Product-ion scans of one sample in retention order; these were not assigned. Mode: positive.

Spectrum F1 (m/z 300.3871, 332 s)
mz = 282.2767 283.2793 252.2686 265.2553 264.2662 282.2209 84.0898 284.2836 106.0593 135.1140
Relative = 100 33 12 10 9 7 6 6 6 5

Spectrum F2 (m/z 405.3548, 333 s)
mz = 337.0962 216.1178 322.2764 385.7448 403.1951 170.9674 312.1363 134.9984 367.2598 338.1090
Relative = 100 46 38 38 35 31 31 30 30 29

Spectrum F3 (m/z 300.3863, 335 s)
mz = 282.2774 252.2599 143.9054 257.2459 206.0493 282.3201 258.2497 157.9306 284.2834 283.2845
Relative = 100 29 18 17 17 17 16 16 15 15

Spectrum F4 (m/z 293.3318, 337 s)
mz = 160.1323 225.1318 158.1157 161.0693 291.2297 201.8351 195.9812 161.1306 273.2177 171.1000
Relative = 100 66 61 61 61 59 55 52 52 45

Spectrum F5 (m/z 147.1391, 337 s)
mz = 120.1060 131.9587 138.1189 129.1163 104.0057 130.1165 131.0511 132.0625 138.9714 92.0505
Relative = 100 82 75 70 68 63 59 59 59 55

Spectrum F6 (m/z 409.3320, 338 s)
mz = 407.2371 291.0191 188.9913 295.2332 204.9993 387.1526 206.0319 165.0865 369.0845 403.7591
Relative = 100 77 66 58 55 52 51 48 46 46

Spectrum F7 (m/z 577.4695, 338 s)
mz = 311.1228 276.2187 348.8083 320.1173 228.1362 334.1998 554.3107 397.1571 398.2802 325.1855
Relative = 100 31 31 27 26 25 24 24 24 23

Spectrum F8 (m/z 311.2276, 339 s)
mz = 142.9369 144.9289 293.1653 296.7501 268.2837 86.0094 219.0147 143.0926 309.1372 108.0813
Relative = 100 34 30 29 28 27 26 24 24 24

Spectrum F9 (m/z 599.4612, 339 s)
mz = 311.1177 315.2059 149.1319 238.9522 313.1285 467.1604 528.1262 431.0643 570.2162 376.2565
Relative = 100 77 59 56 56 56 54 53 53 51

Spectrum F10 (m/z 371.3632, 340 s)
mz = 255.2292 369.2649 292.7092 171.1003 125.0954 325.0929 311.1207 311.2338 96.0801 109.0974
Relative = 100 34 30 29 28 28 26 24 24 24

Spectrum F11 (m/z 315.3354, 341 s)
mz = 245.2217 105.0658 257.1256 222.0348 313.2380 313.1816 271.2285 312.9669 168.8951 228.8887
Relative = 100 94 68 60 60 58 55 55 49 49

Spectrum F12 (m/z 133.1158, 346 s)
mz = 112.0221 121.0883 103.0177 117.0434 118.0465 113.9575 105.0493
Relative = 100 63 62 49 41 37 29

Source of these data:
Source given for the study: Homo sapiens
Mass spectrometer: maXis
Preparation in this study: Moist swabs (50% ethanol), extracted in ethanol-water (1:1); reverse-phase C18 LC, ESI positive, Bruker maXis Impact MS/MS.
Data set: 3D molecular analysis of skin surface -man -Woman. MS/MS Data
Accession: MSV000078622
